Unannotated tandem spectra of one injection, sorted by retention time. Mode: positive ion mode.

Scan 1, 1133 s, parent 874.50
- major (above 30% of base peak): 437.2088, 616.1797, 627.5226, 850.5402, 851.4746, 853.5762, 854.4490, 855.4994, 857.2961, 857.5123, 858.5169, 858.5977, 862.5968, 864.5263, 865.5378, 868.7585, 869.0804
- moderate (5-30%): 852.5006

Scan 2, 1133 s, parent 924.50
- major (above 30% of base peak): 437.2012, 521.1866, 616.1757, 674.4138, 692.3655, 694.3778, 810.2999, 885.4714, 901.5353, 905.4761, 906.2444, 908.7903, 911.5303, 913.3585, 917.5297, 919.5632, 921.0198, 922.6070

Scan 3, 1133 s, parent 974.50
- major (above 30% of base peak): 951.6352, 954.4472, 957.6024, 958.1528, 958.5005, 960.1672, 961.4964, 962.1830, 962.5247, 962.6117, 962.8775, 963.6006, 965.5700, 966.5504, 967.5117, 971.6826, 972.1536, 972.5672

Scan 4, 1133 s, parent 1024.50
- major (above 30% of base peak): 546.3340, 678.2537, 742.5302, 766.3110, 946.1599, 1002.6268, 1003.0338, 1003.6063, 1005.6475, 1006.5433, 1007.8251, 1008.0314, 1010.5758, 1011.5497, 1013.4898, 1017.6494, 1019.6190, 1022.6381

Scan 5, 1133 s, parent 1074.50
- major (above 30% of base peak): 521.1786, 958.1899, 1050.4862, 1051.6416, 1052.0338, 1052.5118, 1052.6385, 1053.6055, 1055.6644, 1058.5513, 1059.4260, 1061.3759, 1061.5626, 1064.5551, 1067.5239, 1067.5950, 1069.5903, 1071.6707

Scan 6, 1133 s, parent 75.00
- major (above 30% of base peak): 59.0483
- moderate (5-30%): 53.0008, 53.0376, 60.0445, 60.0786, 61.0287, 65.0382, 69.0424, 70.0642
- minor (below 5%): 55.0542, 56.0545, 67.0537, 72.0441, 72.0783

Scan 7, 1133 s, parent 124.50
- major (above 30% of base peak): 58.0636, 59.0476, 118.0837
- moderate (5-30%): 55.0540, 59.0712, 65.0367, 72.0792, 73.0634, 77.0357, 79.0528, 91.0528, 93.0541, 107.0697, 108.0795, 114.0893, 121.0275, 121.0825, 122.0918

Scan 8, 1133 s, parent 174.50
- major (above 30% of base peak): 107.0461, 135.0442, 149.0232, 158.1523
- moderate (5-30%): 57.0682, 73.0634, 77.0366, 91.0523, 93.0688, 95.0839, 105.0321, 105.0694, 107.0845, 117.0588, 121.0281, 145.0624, 157.0946, 170.0947

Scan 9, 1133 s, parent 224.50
- major (above 30% of base peak): 91.0513, 149.0235, 159.0632, 205.1602, 207.1696, 220.1835
- moderate (5-30%): 73.0640, 93.0667, 121.0630, 143.0821, 145.0990, 155.0714, 163.1073, 165.0559, 175.1494, 177.0558, 217.1068, 222.1163

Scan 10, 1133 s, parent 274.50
- major (above 30% of base peak): 149.0239
- moderate (5-30%): 129.0558, 150.0268, 205.0875, 256.3012
- minor (below 5%): 57.0703, 121.0299, 133.1024, 185.1197, 197.1293, 241.1611, 259.2006, 270.2818, 270.3158

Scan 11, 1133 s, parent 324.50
- major (above 30% of base peak): 91.0529, 163.0732, 240.2670, 304.2985
- moderate (5-30%): 58.0639, 105.0319, 112.8947, 113.0583, 147.0797, 241.2668, 277.2158, 279.2296, 295.2182, 303.2306, 309.1797, 313.2351, 317.1101, 319.2251

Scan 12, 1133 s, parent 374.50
- major (above 30% of base peak): 149.0224, 163.0736, 199.0705, 299.1598
- moderate (5-30%): 85.0270, 105.0305, 164.0775, 305.2455, 329.2474, 347.2538, 351.1914, 353.2434, 355.0685, 355.2811, 365.1330, 365.2658, 367.2261, 369.2224

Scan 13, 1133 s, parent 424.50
- major (above 30% of base peak): 85.0265, 389.2636, 399.2460, 400.3399, 401.3429, 407.2754
- moderate (5-30%): 371.2556, 400.2504, 401.2310, 402.3413, 403.2264, 408.2809, 409.2847, 410.3139, 411.2468, 419.2399, 419.3132, 421.2294

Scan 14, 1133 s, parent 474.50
- major (above 30% of base peak): 184.0714, 223.0595, 241.0708, 297.1344, 341.0184, 369.1944, 371.2065, 429.0862, 445.1210, 445.2932, 455.2212, 459.3354, 461.3237, 465.2466, 467.2592
- moderate (5-30%): 195.0646, 462.3161, 463.3452

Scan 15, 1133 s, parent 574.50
- major (above 30% of base peak): 99.0787, 157.1208, 215.1615, 341.3070, 550.6244, 551.3867, 551.6197, 559.4655, 560.3095, 561.3149, 561.4893, 562.3338, 563.3377, 565.3129, 567.3094, 569.3208, 571.3379
- moderate (5-30%): 557.4323

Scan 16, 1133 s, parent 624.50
- major (above 30% of base peak): 341.3032, 610.1810, 619.3822, 620.3896
- moderate (5-30%): 355.0699, 356.0696, 583.3217, 600.4636, 603.4043, 609.4568, 611.1849, 612.1801, 613.1816, 614.1821, 616.1733, 617.1788, 621.3840, 622.4048

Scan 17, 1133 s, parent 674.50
- major (above 30% of base peak): 227.2008, 341.0162, 355.0722, 429.0914, 616.1747, 650.3611, 651.4077, 652.1589, 654.4305, 658.3625, 659.3846, 660.3464, 662.3723, 663.4356, 664.4550, 665.4234, 671.3140
- moderate (5-30%): 652.4008

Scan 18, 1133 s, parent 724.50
- major (above 30% of base peak): 184.0734, 703.5728, 704.5758
- moderate (5-30%): 185.0752, 227.2014, 682.4559, 703.4164, 705.5782, 708.3727, 708.4941, 709.4170, 710.4446, 712.4579, 717.5717, 719.4040, 720.3932, 720.5319, 721.4017

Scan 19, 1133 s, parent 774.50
- major (above 30% of base peak): 184.0745, 756.5472, 757.5524, 758.2149, 759.2333, 760.2261, 760.5958, 762.5656, 763.4224, 764.4376, 769.5107, 770.5165
- moderate (5-30%): 503.1055, 753.5030, 757.0181, 758.5728, 761.2286, 768.5843

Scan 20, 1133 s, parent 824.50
- major (above 30% of base peak): 184.0714, 806.5675, 807.5716, 808.5601
- moderate (5-30%): 551.5074, 785.4695, 803.0035, 803.4225, 805.5501, 807.4248, 807.4728, 809.4687, 813.3831, 814.5121, 815.6749, 818.4877, 819.4852, 822.5230

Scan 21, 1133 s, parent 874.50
- major (above 30% of base peak): 851.4712, 855.5237, 857.5405, 862.6027, 864.5381, 870.2197, 872.5419
- moderate (5-30%): 437.2083, 852.4796, 854.5085, 856.5464, 861.6391, 862.4982, 863.6171, 866.5070, 868.5447, 870.5157, 871.6949

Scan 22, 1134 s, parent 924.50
- major (above 30% of base peak): 616.1545, 678.3871, 680.4131, 694.3793, 901.5018, 901.5592, 903.5245, 904.7830, 905.4152, 906.8497, 908.5178, 909.5352, 910.2139, 911.2141, 913.5491, 914.5608, 922.0030, 922.5893

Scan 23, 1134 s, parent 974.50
- major (above 30% of base peak): 694.3864, 714.3527, 898.1991, 916.1914, 952.6405, 956.4174, 956.5833, 958.1466, 960.1732, 962.5618, 963.4796, 964.2888, 965.6120, 966.5329, 966.6752, 966.9745, 967.1804, 972.1545

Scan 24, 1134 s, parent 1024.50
- major (above 30% of base peak): 1000.4947, 1001.5020, 1002.6589, 1003.3972, 1003.6956, 1004.4652, 1005.6069, 1008.6664, 1009.4081, 1010.5296, 1011.6379, 1013.6570, 1013.8719, 1016.6042, 1017.6176, 1018.5764, 1021.6110, 1021.7694

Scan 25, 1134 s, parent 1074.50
- major (above 30% of base peak): 976.1038, 1033.9229, 1050.6935, 1050.7577, 1052.6139, 1054.5867, 1055.4121, 1056.7379, 1057.5404, 1058.6123, 1059.5867, 1060.8419, 1061.5729, 1062.7535, 1065.5020, 1066.5448, 1068.7635, 1070.7682

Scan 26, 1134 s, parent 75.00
- major (above 30% of base peak): 59.0495
- moderate (5-30%): 53.0028, 53.0372, 56.0514, 60.0519, 61.0336, 69.0440, 70.0664, 72.0447, 72.0803, 73.0646
- minor (below 5%): 55.0548, 58.0626, 60.0814, 70.0419

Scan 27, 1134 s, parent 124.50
- major (above 30% of base peak): 58.0650, 59.0483, 73.0632, 118.0846
- moderate (5-30%): 55.0536, 59.0704, 65.0369, 70.0644, 72.0801, 77.0369, 103.0532, 108.0807, 114.0880, 119.0871, 120.0776, 121.0304, 122.0603, 122.0944

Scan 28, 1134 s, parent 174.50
- major (above 30% of base peak): 135.0451, 149.0242, 158.0978, 158.1546, 163.0397
- moderate (5-30%): 57.0701, 73.0650, 93.0670, 102.0915, 105.0348, 105.0709, 117.0578, 121.0275, 130.0668, 135.1020, 157.0957, 159.0940, 165.1427

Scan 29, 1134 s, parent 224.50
- major (above 30% of base peak): 77.0399, 149.0243, 205.1609
- moderate (5-30%): 55.0555, 73.0648, 79.0526, 91.0537, 95.0862, 105.0691, 121.0278, 129.0714, 133.0986, 145.1026, 159.0675, 165.0621, 177.0573, 207.1652, 220.1826

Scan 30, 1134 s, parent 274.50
- major (above 30% of base peak): 149.0240
- moderate (5-30%): 57.0692, 121.0291, 129.0540, 150.0263, 205.0883, 256.2993
- minor (below 5%): 81.0693, 185.1190, 201.0481

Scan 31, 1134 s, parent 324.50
- major (above 30% of base peak): 91.0521, 163.0726, 240.2664
- moderate (5-30%): 58.0635, 112.8929, 113.0579, 147.0782, 241.2692, 277.2082, 279.2249, 304.2963, 305.2433, 313.2365, 314.2351, 317.1114, 317.2092, 319.1093, 321.2372

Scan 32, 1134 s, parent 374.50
- major (above 30% of base peak): 149.0218, 163.0735, 199.0712, 299.1608, 355.2828
- moderate (5-30%): 85.0267, 105.0318, 129.0529, 164.0753, 323.2496, 329.2418, 347.2527, 349.2917, 351.1893, 355.0688, 365.1339, 365.2754, 367.2269

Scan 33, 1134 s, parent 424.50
- major (above 30% of base peak): 85.0293, 389.2825, 399.2535, 400.3461, 401.3469, 421.2285
- moderate (5-30%): 277.2210, 371.2653, 373.2843, 377.3072, 393.3135, 400.2492, 403.3127, 407.2894, 408.2847, 409.2920, 411.2537, 419.3203

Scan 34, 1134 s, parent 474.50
- major (above 30% of base peak): 184.0728, 223.0592, 239.0542, 241.0710, 297.1344, 341.0191, 369.1880, 371.2053, 399.3063, 419.3223, 427.3210, 429.0925, 445.1181, 445.2948, 459.3199, 463.3294, 465.2461, 467.2610

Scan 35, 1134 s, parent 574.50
- major (above 30% of base peak): 157.1226, 215.1638, 341.3055, 550.6294, 559.4720, 563.3375, 565.3163, 569.3262, 571.3509
- moderate (5-30%): 57.0323, 551.3776, 551.6310, 559.3749, 560.3104, 561.3182, 561.4870, 562.3452, 570.3242

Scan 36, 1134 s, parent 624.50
- major (above 30% of base peak): 619.3843, 620.3916
- moderate (5-30%): 221.0867, 341.3065, 355.0714, 356.0749, 583.3250, 600.4589, 603.4083, 607.3713, 610.1905, 611.1862, 612.1887, 615.4424, 616.1794, 617.1845, 621.3826, 622.4173

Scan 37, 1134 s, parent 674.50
- major (above 30% of base peak): 227.2016, 355.0734, 429.0867, 616.1696, 617.1863, 653.4370, 654.1389, 654.4364, 657.3445, 659.3830, 661.2810, 664.4597, 669.3792, 671.3964
- moderate (5-30%): 430.0960, 431.0880, 655.1190, 670.4982

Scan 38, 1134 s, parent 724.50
- major (above 30% of base peak): 184.0745, 703.5780, 704.5836
- moderate (5-30%): 417.1707, 682.4566, 705.4424, 705.5782, 708.4846, 711.4952, 714.3956, 715.4780, 716.5428, 717.5457, 718.4479, 718.5502, 719.4092, 720.3898, 720.5035

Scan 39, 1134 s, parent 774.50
- major (above 30% of base peak): 184.0714, 752.5219, 756.5413, 757.5500, 758.2137, 758.5252, 759.2201, 760.2309, 760.5909, 761.2310, 763.4177, 769.4935, 770.4816, 772.4680
- moderate (5-30%): 761.3974, 764.5208, 765.4467, 768.4488

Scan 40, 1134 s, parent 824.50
- major (above 30% of base peak): 806.5680, 807.5786
- moderate (5-30%): 184.0726, 801.5851, 802.5172, 804.5323, 805.5161, 807.4672, 808.5998, 808.9446, 809.4636, 810.5449, 812.5467, 813.4991, 817.4677, 818.5010, 820.5296, 821.4883

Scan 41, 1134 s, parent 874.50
- major (above 30% of base peak): 616.4374, 676.4001, 706.4750, 851.4888, 852.4942, 855.5239, 856.5068, 857.5413, 858.4218, 861.5295, 862.6133, 863.5348, 863.6089, 864.5316, 866.5245, 867.6072, 869.0408, 869.5529

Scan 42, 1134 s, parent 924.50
- major (above 30% of base peak): 676.3869, 690.3753, 906.2557, 907.2777, 907.5468, 908.5383, 909.5182, 910.5482, 911.1714, 912.5300, 913.4478, 913.9510, 914.5186, 916.3913, 919.3145, 919.5677, 922.0016, 922.6660

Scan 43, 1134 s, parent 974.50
- major (above 30% of base peak): 846.2311, 914.1844, 916.1765, 935.5799, 951.5377, 956.5715, 957.5659, 958.1591, 961.0551, 962.6439, 963.5645, 964.1494, 965.1698, 965.5535, 967.5314, 967.6190, 970.8472, 972.5609

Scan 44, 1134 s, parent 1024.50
- major (above 30% of base peak): 1003.5851, 1004.5503, 1005.2710, 1005.5308, 1006.6219, 1007.8517, 1008.4571, 1008.6769, 1009.5487, 1012.4319, 1012.5275, 1013.5757, 1014.5520, 1017.4509, 1018.6531, 1020.7599, 1021.4369, 1022.6273

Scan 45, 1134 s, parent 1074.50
- major (above 30% of base peak): 1054.3846, 1054.5354, 1056.4768, 1062.8597, 1064.4465, 1064.7552, 1065.0364, 1065.7970, 1068.5651, 1071.5701
- moderate (5-30%): 741.5447, 978.1218, 1055.3793, 1057.5511, 1065.6218, 1066.7849, 1070.4363, 1070.6732

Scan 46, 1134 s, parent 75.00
- major (above 30% of base peak): 59.0492
- moderate (5-30%): 53.0025, 53.0387, 56.0494, 60.0508, 61.0352, 69.0455, 70.0643, 72.0797
- minor (below 5%): 51.0227, 60.0804, 72.0437

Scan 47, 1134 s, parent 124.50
- major (above 30% of base peak): 58.0642, 59.0488, 118.0860
- moderate (5-30%): 55.0548, 59.0713, 65.0376, 71.0527, 72.0795, 73.0641, 77.0386, 79.0564, 84.0803, 91.0540, 93.0579, 108.0763, 119.0881, 121.0289, 122.0961

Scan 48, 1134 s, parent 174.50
- major (above 30% of base peak): 149.0241, 158.1551
- moderate (5-30%): 73.0648, 77.0380, 133.0638, 133.0964, 134.0833, 135.0461, 135.1060, 152.1417, 153.1242, 158.0972, 159.1575, 162.1117, 163.0389, 167.0791, 169.0824, 170.0971

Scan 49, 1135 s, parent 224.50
- major (above 30% of base peak): 149.0217, 159.0641, 205.1560, 206.1605, 207.1666, 220.1811, 222.1158
- moderate (5-30%): 73.0638, 93.0685, 95.0853, 135.1139, 148.0881, 177.0550, 177.1274, 214.0837, 217.1056, 217.1873, 219.1758

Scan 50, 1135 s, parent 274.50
- major (above 30% of base peak): 149.0225
- moderate (5-30%): 129.0529, 150.0251, 185.1143, 205.0854, 256.2978
- minor (below 5%): 57.0691, 111.0429, 121.0257, 133.1000, 147.1143, 201.0456, 249.1902, 259.1920, 270.3134

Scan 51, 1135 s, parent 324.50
- major (above 30% of base peak): 91.0530, 240.2678
- moderate (5-30%): 58.0644, 112.8952, 133.0960, 147.0801, 163.0729, 241.2710, 279.2299, 301.1387, 304.2952, 305.2466, 305.3077, 311.2622, 313.2334, 317.2079, 319.1746, 320.2840

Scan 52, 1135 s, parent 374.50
- major (above 30% of base peak): 149.0233, 163.0747, 199.0738, 299.1617
- moderate (5-30%): 85.0290, 300.1706, 323.2539, 343.1582, 347.2595, 349.2954, 351.1933, 351.2483, 355.0785, 355.2850, 356.2949, 365.1414, 365.2756, 366.2886

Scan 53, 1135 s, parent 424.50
- major (above 30% of base peak): 85.0284, 185.1191, 389.2672, 399.2478, 400.3424, 401.3511, 407.2824, 411.2548, 421.2294
- moderate (5-30%): 295.1091, 367.2891, 400.2570, 402.3332, 403.3198, 408.2864, 409.2812, 417.3035, 421.3271

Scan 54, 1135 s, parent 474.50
- major (above 30% of base peak): 184.0734, 241.0698, 297.1335, 341.0175, 369.1898, 371.2077, 417.3002, 429.0915, 445.1161, 445.3248, 455.2213, 459.3303, 461.3284, 462.3166, 463.3287, 465.2520, 465.3456, 467.2637

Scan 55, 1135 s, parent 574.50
- major (above 30% of base peak): 157.1189, 215.1602, 341.3021, 550.6221, 551.6293, 553.3330, 559.3616, 559.4645, 560.3052, 561.3043, 563.3378, 565.3120, 567.3156, 569.3190, 569.4320, 570.3462, 571.3432
- moderate (5-30%): 566.3381

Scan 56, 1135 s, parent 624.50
- major (above 30% of base peak): 610.1843, 616.1793, 619.3825, 620.3863, 621.3834
- moderate (5-30%): 341.3053, 355.0716, 583.3252, 600.4567, 601.3632, 603.4052, 605.3512, 611.1859, 612.1812, 613.1865, 615.4451, 617.1801, 622.4169

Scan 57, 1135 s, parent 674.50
- major (above 30% of base peak): 184.0728, 227.1992, 341.0135, 429.0897, 431.0914, 616.1688, 651.3896, 653.3575, 654.4409, 655.3361, 658.4225, 663.4030, 664.4526, 665.4256, 668.5205, 669.3448, 670.4299, 672.4490

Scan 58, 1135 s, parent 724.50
- major (above 30% of base peak): 184.0744, 703.5775, 704.5763
- moderate (5-30%): 616.1818, 682.4485, 701.4099, 703.3761, 705.5791, 708.4786, 717.5641, 718.5472, 719.4041, 719.5593, 720.4002
- minor (below 5%): 709.4139, 712.5029, 717.4572, 721.5356

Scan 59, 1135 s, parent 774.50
- major (above 30% of base peak): 184.0725, 752.5000, 753.4651, 753.5250, 756.5479, 757.5425, 758.2196, 758.5691, 759.2127, 760.2202, 763.4143
- moderate (5-30%): 749.4844, 755.5330, 764.4095, 765.4281, 766.4840, 768.4728, 769.3422

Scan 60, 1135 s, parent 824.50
- major (above 30% of base peak): 184.0729, 806.5686, 807.5684
- moderate (5-30%): 800.5450, 804.5414, 805.4922, 807.4383, 808.4278, 808.5761, 809.4417, 809.5186, 811.5071, 813.3632, 813.4841, 814.5763, 816.5564, 817.5006, 820.5018

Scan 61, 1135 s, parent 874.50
- major (above 30% of base peak): 850.5987, 852.7957, 853.4913, 855.5105, 856.5033, 857.5208, 858.9284, 859.5110, 860.4734, 861.5142, 862.6087, 864.5328, 866.8474, 868.5396, 870.5434, 871.4964, 872.4355, 872.5544

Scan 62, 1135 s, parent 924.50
- major (above 30% of base peak): 620.4414, 676.4091, 692.3635, 748.3722, 770.3076, 814.2954, 826.2546, 870.2490, 901.5496, 902.6669, 903.4820, 904.6141, 906.2516, 908.2463, 909.5456, 911.4543, 922.0173, 922.5256

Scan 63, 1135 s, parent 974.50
- major (above 30% of base peak): 692.3756, 694.3768, 840.2360, 898.1906, 902.2067, 916.1744, 952.0837, 952.4167, 952.7935, 953.5877, 957.5612, 959.5547, 960.5461, 963.4708, 964.5498, 965.6600, 966.5762, 968.1166

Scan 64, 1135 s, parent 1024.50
- major (above 30% of base peak): 616.1923, 741.5259, 944.1589, 1001.4821, 1005.3875, 1006.6506, 1009.3408, 1010.5795, 1011.6263, 1012.4854, 1013.0587, 1013.6076, 1014.6530, 1017.6086, 1018.5855, 1019.6008, 1021.6490, 1022.5220

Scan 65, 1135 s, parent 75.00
- major (above 30% of base peak): 59.0483
- moderate (5-30%): 53.0010, 53.0393, 60.0446, 60.0785, 61.0295, 68.0432, 69.0437, 72.0827
- minor (below 5%): 50.0140, 58.0307, 58.0644, 70.0628

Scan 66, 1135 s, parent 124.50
- major (above 30% of base peak): 58.0655, 59.0497, 118.0875
- moderate (5-30%): 59.0737, 60.0523, 65.0391, 72.0806, 73.0649, 77.0399, 79.0555, 91.0551, 106.0644, 107.0770, 114.0911, 116.0712, 119.0890, 121.0311, 122.0938

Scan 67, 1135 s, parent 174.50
- major (above 30% of base peak): 149.0233, 158.1548
- moderate (5-30%): 57.0708, 73.0646, 77.0383, 102.0913, 105.0357, 117.0613, 133.0920, 135.0442, 135.1028, 149.1064, 157.0892, 159.1589, 162.1223, 163.0400, 165.1382, 170.0943

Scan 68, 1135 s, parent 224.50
- major (above 30% of base peak): 149.0228, 159.0650, 205.1568, 217.1070, 220.1819, 222.1131
- moderate (5-30%): 57.0675, 95.0849, 129.0681, 133.1015, 140.9989, 145.0978, 161.0939, 175.1431, 177.0522, 204.0943, 207.1698, 219.1727

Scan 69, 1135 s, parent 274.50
- major (above 30% of base peak): 149.0229
- moderate (5-30%): 121.0279, 129.0532, 150.0261, 185.1176, 205.0832, 256.2974, 259.1940
- minor (below 5%): 57.0691, 111.0444, 133.0995, 161.0921, 197.1301, 201.0490, 260.2019, 270.2796, 270.3136

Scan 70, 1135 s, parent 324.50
- major (above 30% of base peak): 91.0551, 240.2706
- moderate (5-30%): 58.0654, 92.0586, 105.0334, 112.8960, 113.0612, 147.0804, 163.0755, 241.2718, 279.2319, 301.1369, 304.3008, 305.3030, 307.2378, 313.2350, 314.2318, 317.2095

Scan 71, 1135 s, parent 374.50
- major (above 30% of base peak): 149.0247, 163.0766, 299.1644
- moderate (5-30%): 105.0339, 199.0734, 227.1999, 305.2538, 329.2449, 341.2637, 347.2641, 351.1992, 353.3125, 355.2841, 356.2889, 363.2543, 365.1397, 365.2721, 369.2273

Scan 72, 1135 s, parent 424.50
- major (above 30% of base peak): 85.0289, 367.2862, 389.2711, 399.2470, 400.3452, 401.3481, 407.2776, 411.2509
- moderate (5-30%): 371.2664, 385.3066, 390.2783, 400.2544, 403.2304, 403.3140, 408.2953, 415.2763, 421.2422, 421.3207

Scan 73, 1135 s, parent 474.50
- major (above 30% of base peak): 184.0739, 221.0466, 241.0718, 297.1311, 341.0217, 369.1894, 371.2058, 417.2992, 419.3174, 429.0902, 445.1218, 447.3478, 455.2220, 459.3337, 461.3295, 463.3318, 465.2481, 467.2682

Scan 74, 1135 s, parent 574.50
- major (above 30% of base peak): 157.1230, 215.1648, 273.2070, 341.3042, 550.6307, 551.6330, 559.4704, 560.3189, 561.3168, 561.4916, 563.3372, 565.3184, 569.3248, 570.3312, 571.3452
- moderate (5-30%): 553.4036, 554.3452, 564.4362

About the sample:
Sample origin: Homo sapiens
Acquired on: TripleTOF 5600+
Clinical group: NASH with hepatocellular carcinoma
Method: SWATH positive mode
Material: serum
Data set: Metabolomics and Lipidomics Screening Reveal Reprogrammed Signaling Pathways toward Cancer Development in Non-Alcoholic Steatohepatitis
